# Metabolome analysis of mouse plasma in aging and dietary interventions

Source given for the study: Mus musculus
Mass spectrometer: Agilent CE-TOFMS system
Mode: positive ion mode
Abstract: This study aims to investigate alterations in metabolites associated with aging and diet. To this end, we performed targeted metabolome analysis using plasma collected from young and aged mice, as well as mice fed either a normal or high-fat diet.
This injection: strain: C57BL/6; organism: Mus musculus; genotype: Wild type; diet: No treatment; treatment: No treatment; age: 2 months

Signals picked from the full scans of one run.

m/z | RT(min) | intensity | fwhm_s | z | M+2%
183.211 | 29.83 | 2.4e3 | 74 | - | -
64.909 | 29.84 | 2.2e3 | 11 | - | -
162.990 | 29.85 | 3.8e3 | 3 | - | -
67.308 | 29.85 | 2.7e3 | 5 | - | -
84.962 | 29.87 | 2.9e3 | 77 | - | -
165.015 | 29.87 | 2.5e3 | 5 | - | -
107.069 | 29.88 | 3.2e3 | 7 | - | -
267.234 | 29.89 | 2.2e3 | 25 | - | -
183.215 | 29.90 | 2.2e3 | 7 | - | -
66.253 | 29.91 | 7.5e3 | 6 | - | -
67.026 | 29.91 | 3.2e3 | 5 | - | -
65.864 | 29.94 | 1.1e4 | 4 | - | -
101.009 | 29.95 | 3.2e3 | 46 | - | -
64.979 | 29.95 | 2.5e3 | 7 | - | -
66.846 | 29.97 | 3.3e3 | 7 | - | -
66.766 | 29.99 | 3.7e3 | 3 | - | -
66.361 | 30.01 | 6.0e3 | 10 | - | -
297.245 | 30.01 | 2.7e3 | 11 | - | -
182.038 | 30.01 | 2.6e3 | 5 | - | -
97.202 | 30.01 | 2.4e3 | 7 | - | -
66.343 | 30.02 | 6.3e3 | 9 | - | -
67.332 | 30.03 | 2.6e3 | 9 | - | -
251.073 | 30.04 | 2.6e3 | 26 | - | -
66.230 | 30.05 | 8.1e3 | 21 | - | -
117.010 | 30.07 | 2.6e3 | 5 | - | -
116.986 | 30.08 | 4.5e3 | 5 | - | -
67.021 | 30.08 | 3.3e3 | 11 | - | -
267.235 | 30.09 | 2.4e3 | 14 | - | -
69.056 | 30.10 | 8.1e3 | 729 | - | -
93.051 | 30.10 | 3.8e3 | 23 | - | -
107.073 | 30.10 | 3.5e3 | 31 | - | -
64.018 | 30.10 | 2.6e3 | 45 | - | -
97.171 | 30.11 | 7.4e3 | 34 | - | -
97.216 | 30.11 | 4.6e3 | 7 | - | -
66.870 | 30.11 | 3.3e3 | 5 | - | -
297.239 | 30.11 | 2.6e3 | 11 | - | -
66.168 | 30.12 | 1.2e4 | 9 | - | -
201.117 | 30.13 | 2.2e3 | 32 | - | -
165.015 | 30.14 | 2.8e3 | 6 | - | -
201.112 | 30.14 | 2.6e3 | 43 | - | -
